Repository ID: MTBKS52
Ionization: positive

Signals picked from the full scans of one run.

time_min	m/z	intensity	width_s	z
14.82	141.955	1.6e1	6	-
14.82	291.613	2.7e1	13	-
14.83	566.558	2.2e1	5	-
14.83	506.470	1.9e1	4	-
14.84	354.335	5.0e1	4	-
14.84	967.533	2.9e1	4	-
14.84	486.286	2.1e1	8	-
14.85	304.973	3.4e1	7	-
14.85	564.542	2.5e1	2	-
14.85	650.637	1.6e1	4	-
14.85	117.961	1.4e1	4	-
14.85	244.890	1.3e1	4	-
14.86	141.980	4.8e1	4	-
14.86	569.556	1.4e1	4	-
14.87	539.196	6.1e1	11	-
14.87	271.100	2.4e1	3	-
14.87	520.492	2.0e1	3	-
14.87	636.633	1.5e1	7	-
14.87	494.464	2.5e1	5	-
14.87	648.626	1.7e1	5	-
14.87	637.300	1.5e1	3	-
14.87	502.408	1.1e1	6	-
14.88	496.478	3.3e1	9	-
14.88	582.222	2.7e1	8	-
14.88	687.121	2.7e1	10	-
14.88	550.532	2.1e1	9	-
14.88	494.805	1.3e1	6	-
14.89	550.524	2.6e1	7	-
14.89	634.634	1.9e1	3	-
14.89	241.886	1.6e1	8	-
14.89	110.016	1.3e1	17	-
14.90	265.256	2.2e1	3	-
14.90	685.152	1.9e1	7	-
14.91	593.566	1.5e1	5	-
14.91	484.492	1.4e1	5	-
14.92	508.485	3.0e1	7	-
14.92	548.507	2.5e1	4	-
14.92	608.594	2.0e1	4	-
14.92	138.981	1.6e1	3	-
14.92	577.529	1.2e1	6	-
14.92	478.431	1.1e1	10	-
14.93	688.138	1.9e1	3	-
14.93	532.474	1.5e1	4	-
14.93	565.552	1.1e1	4	-
14.93	114.013	2.2e1	9	-
14.93	516.315	1.5e1	4	-
14.94	144.985	3.7e1	8	-
14.94	101.008	2.3e1	8	-
14.94	592.562	2.1e1	4	-
14.94	258.905	1.2e1	4	-
14.95	142.987	2.7e1	3	-
14.95	291.620	2.5e1	6	-
14.95	480.448	2.5e1	10	-
14.95	538.192	2.1e1	4	-
14.95	624.636	1.8e1	7	-
14.96	304.981	3.3e1	4	-
14.96	142.991	2.6e1	7	-
14.96	315.277	2.6e1	7	-
14.96	530.339	2.5e1	5	-
14.96	271.103	2.5e1	8	-
14.96	494.462	2.4e1	9	-
14.96	552.540	2.2e1	6	-
14.96	620.591	1.8e1	6	-
14.96	401.283	1.4e1	5	-
14.97	1025.471	2.7e1	12	1
14.97	566.563	2.4e1	5	-
14.97	590.567	2.4e1	8	-
14.97	138.978	1.5e1	5	-
14.97	424.370	1.4e1	5	-
14.98	505.242	2.2e1	4	-
14.98	507.461	1.5e1	6	-
14.98	113.518	1.4e1	2	-
14.98	610.631	1.4e1	5	-
14.98	991.538	3.8e1	17	-
14.98	580.208	3.0e1	5	-
14.98	641.127	2.5e1	7	-
14.98	609.595	1.3e1	9	-
14.99	540.541	3.1e1	5	-
14.99	682.152	3.0e1	11	-
14.99	596.605	2.5e1	5	-
14.99	457.345	1.6e1	3	-
15.00	146.977	1.8e1	7	-
15.00	344.000	1.3e1	3	-
15.01	969.552	5.3e1	9	-
15.01	536.518	2.9e1	7	-
15.01	545.190	2.3e1	6	-
15.01	658.634	1.4e1	4	-
15.02	399.393	4.9e1	5	-
15.02	580.199	3.9e1	4	-
15.02	970.582	3.5e1	9	-
15.02	594.585	2.8e1	11	-
15.02	578.563	2.5e1	8	-
15.02	110.019	2.0e1	6	-
15.02	644.589	1.7e1	3	-
15.02	256.909	1.5e1	3	-
15.03	263.238	4.3e1	4	-
15.03	447.257	2.9e1	9	-
15.03	509.262	2.6e1	4	-
15.03	593.571	1.7e1	4	-
15.03	539.523	1.6e1	3	-
15.03	616.405	1.5e1	5	-
15.03	626.217	1.5e1	5	-
15.03	286.902	1.4e1	3	-
15.03	605.595	1.4e1	5	-
15.03	154.973	1.2e1	6	-
15.04	145.955	3.6e1	13	-
15.04	534.494	3.5e1	7	-
15.04	829.490	1.8e1	4	-
15.04	643.135	1.7e1	4	-
15.04	125.973	1.3e1	5	-
15.04	539.207	4.8e1	3	-
15.04	182.965	4.8e1	10	-
15.04	304.975	4.4e1	11	-
15.04	165.992	3.8e1	8	-
15.04	582.225	3.4e1	4	-
15.04	468.270	3.0e1	7	-
15.04	335.166	2.1e1	6	-
15.04	581.208	1.9e1	4	-
15.04	688.661	1.3e1	5	-
15.04	334.167	1.3e1	5	-
15.04	513.228	1.2e1	3	-
15.05	454.402	4.2e1	5	-
15.05	523.235	3.5e1	9	-
15.05	544.192	2.4e1	6	-
15.05	616.569	2.2e1	5	-
15.06	186.978	5.0e1	4	-
15.06	643.113	1.9e1	5	-
15.06	642.125	1.5e1	10	-
15.06	577.518	1.3e1	5	-
15.07	580.207	4.5e1	4	-
15.07	991.547	3.8e1	4	-
15.07	117.961	3.3e1	12	-
15.07	291.614	2.5e1	3	-
15.07	505.251	2.3e1	4	-
15.07	526.532	2.1e1	7	-
15.07	660.645	1.7e1	4	-
15.07	113.517	1.6e1	21	-
15.07	183.967	1.4e1	7	-
15.08	542.207	6.6e1	29	-
15.08	115.966	6.3e1	37	-
15.08	101.072	5.4e1	5	-
15.08	142.986	3.5e1	5	-
15.08	338.334	2.7e1	8	-
15.08	687.127	2.7e1	6	-
15.08	509.488	2.4e1	3	-
15.08	158.987	1.3e1	5	-
15.09	546.508	2.6e1	5	-
15.09	529.243	2.2e1	9	-
15.09	684.147	2.2e1	5	-
15.09	465.259	3.1e1	5	-
15.09	580.574	2.9e1	14	-
15.09	492.453	2.0e1	4	-
15.10	621.266	5.0e1	4	-
15.10	223.987	3.7e1	3	-
15.10	735.450	3.2e1	7	-
15.10	578.554	3.1e1	5	-
15.10	970.567	2.7e1	14	-
15.10	167.986	2.1e1	5	-
15.10	558.499	1.6e1	4	-
15.10	113.964	1.6e1	8	-
15.10	507.453	1.2e1	5	-
15.11	632.606	2.8e1	8	-
15.11	566.567	2.8e1	5	-
15.11	634.612	2.5e1	7	-
15.12	604.580	2.6e1	4	-
15.13	542.201	4.7e1	5	-
15.13	523.242	3.5e1	8	-
15.13	618.584	2.6e1	10	-
15.13	239.239	2.4e1	7	-
15.13	124.965	1.8e1	9	-
15.14	145.956	5.6e1	20	-
15.14	186.977	5.6e1	2	-
15.14	608.614	3.0e1	2	-
15.14	638.657	2.0e1	4	-
15.14	292.265	1.2e1	3	-
15.14	478.448	1.1e1	5	-
15.15	550.531	3.5e1	6	-
15.15	494.463	2.3e1	3	-
15.15	529.258	2.0e1	8	-
15.15	765.513	1.1e1	4	-
15.15	592.569	3.3e1	3	-
15.15	594.586	2.8e1	5	-
15.15	544.209	1.8e1	5	-
15.16	453.789	3.3e1	6	-
15.16	636.625	3.1e1	5	-
15.16	991.545	2.7e1	4	-
15.17	622.628	3.7e1	5	-
15.17	114.016	3.6e1	21	-
15.17	554.556	2.2e1	4	-
15.17	239.234	1.5e1	8	-
15.18	524.512	4.0e1	5	-
15.18	101.507	4.0e1	36	-
15.18	552.537	3.2e1	6	-
15.18	512.506	2.5e1	7	-
15.18	660.645	2.2e1	5	-
15.18	468.283	2.1e1	6	-
15.18	241.887	1.9e1	9	-
15.18	101.966	1.7e1	10	-
15.18	137.967	1.5e1	5	-
15.19	182.962	5.2e1	20	-
